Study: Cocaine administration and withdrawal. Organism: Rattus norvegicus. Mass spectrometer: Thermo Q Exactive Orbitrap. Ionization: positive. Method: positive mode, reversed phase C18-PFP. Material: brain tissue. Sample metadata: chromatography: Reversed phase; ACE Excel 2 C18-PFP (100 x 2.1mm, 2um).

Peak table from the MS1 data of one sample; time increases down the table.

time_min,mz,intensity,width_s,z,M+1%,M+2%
2.93,984.8,3.7e4,5,-,-,-
2.93,551.1,3.3e4,4,-,-,-
2.93,977.6,3.3e4,3,-,-,-
2.93,694.2,3.2e4,10,-,-,-
2.93,990.4,3.2e4,3,1,76,-
2.93,935.1,3.1e4,8,-,-,-
2.93,954.1,2.9e4,2,-,-,-
2.93,949.6,2.8e4,4,-,-,-
2.93,920.3,2.7e4,6,-,-,-
2.93,746.3,1.1e5,2,-,-,-
2.93,745.6,1.1e5,2,-,-,-
2.93,712.7,9.4e4,1,-,-,-
2.93,752.1,8.6e4,3,-,-,-
2.93,605.3,7.4e4,2,-,-,-
2.93,588.1,6.6e4,3,1,55,-
2.93,663.4,6.5e4,2,-,-,-
2.93,845.9,6.5e4,4,-,-,-
2.93,763.0,6.4e4,3,-,-,-
2.93,919.7,6.1e4,3,-,-,-
2.93,739.3,6.0e4,3,-,-,-
2.93,714.7,5.9e4,2,-,-,-
2.93,742.4,5.2e4,3,-,-,-
2.93,715.9,5.0e4,2,-,-,-
2.93,775.5,4.9e4,5,1,61,-
2.93,659.5,4.7e4,6,-,-,-
2.93,943.0,4.3e4,10,1,50,-
2.93,929.9,4.2e4,4,-,-,-
2.93,669.0,4.2e4,5,-,-,-
2.93,914.3,4.2e4,4,-,-,-
2.93,506.2,4.1e4,3,-,-,-
2.93,772.0,4.1e4,3,-,-,-
2.93,652.6,3.8e4,7,-,-,-
2.93,209.3,3.7e4,8,-,-,-
2.93,903.4,3.6e4,5,-,-,-
2.93,792.6,3.4e4,3,-,-,-
2.93,738.4,3.4e4,3,-,-,-
2.93,927.5,3.3e4,6,-,-,-
2.93,849.7,3.3e4,7,-,-,-
2.93,902.3,3.3e4,2,-,-,-
2.93,765.4,3.0e4,3,-,-,-
2.93,956.8,2.8e4,4,-,-,-
2.93,869.9,2.8e4,2,-,-,-
2.93,791.6,2.8e4,4,-,-,-
2.93,932.0,2.7e4,4,-,-,-
2.94,917.8,1.1e5,3,-,-,-
2.94,800.5,8.6e4,5,-,-,-
2.94,989.7,8.1e4,2,-,-,-
2.94,813.9,8.0e4,4,-,-,-
2.94,615.1,7.8e4,6,-,-,-
2.94,795.0,7.4e4,2,-,-,-
2.94,890.7,7.2e4,2,-,-,-
2.94,640.9,5.4e4,4,-,-,-
2.94,891.4,4.8e4,8,-,-,-
2.94,631.4,4.4e4,3,-,-,-
2.94,783.8,4.0e4,2,-,-,-
2.94,415.3,3.4e4,2,-,-,-
2.94,437.4,3.3e4,2,-,-,-
2.94,966.1,3.0e4,3,-,-,-
2.95,613.1,1.1e5,4,1,41,-
2.95,816.6,8.7e4,3,-,-,-
2.95,893.3,5.4e4,3,1,50,-
2.95,688.6,5.2e4,3,-,-,-
2.95,591.9,5.1e4,4,-,-,-
2.95,933.7,4.4e4,2,-,-,-
2.95,664.8,4.3e4,3,-,-,-
2.95,885.8,3.6e4,6,-,-,-
2.95,787.3,3.6e4,2,-,-,-
2.95,831.9,3.5e4,3,-,-,-
2.95,829.8,3.4e4,4,-,-,-
2.95,825.8,2.9e4,4,-,-,-
2.95,612.5,1.1e5,3,-,-,-
2.95,651.8,8.6e4,3,-,-,-
2.95,597.2,7.3e4,3,-,-,-
2.95,653.6,5.8e4,4,-,-,-
2.95,851.4,5.5e4,4,-,-,-
2.95,643.9,4.9e4,2,-,-,-
2.95,686.6,4.8e4,10,-,-,-
2.95,666.7,4.5e4,4,-,-,-
2.95,380.2,3.7e4,14,-,-,-
2.95,672.5,3.7e4,6,-,-,-
2.95,870.9,3.6e4,6,-,-,-
2.95,881.2,3.5e4,6,-,-,-
2.95,685.6,3.4e4,7,-,-,-
2.95,263.2,3.4e4,3,-,-,-
2.95,764.0,3.3e4,4,-,-,-
2.95,716.8,3.2e4,6,-,-,-
2.95,562.9,2.8e4,3,-,-,-
2.95,720.8,2.8e4,2,-,-,-
2.95,706.1,2.7e4,4,-,-,-
2.95,953.6,2.7e4,3,-,-,-
2.96,632.5,9.8e4,3,-,-,-
2.96,722.6,8.1e4,2,-,-,-
2.96,624.8,5.8e4,2,-,-,-
2.96,615.8,5.7e4,2,-,-,-
2.96,210.0,5.2e4,15,-,-,-
2.96,645.1,4.9e4,5,-,-,-
2.96,884.1,4.3e4,4,-,-,-
2.96,843.8,4.0e4,6,-,-,-
2.96,759.0,3.4e4,6,-,-,-
2.96,751.5,2.9e4,4,-,-,-
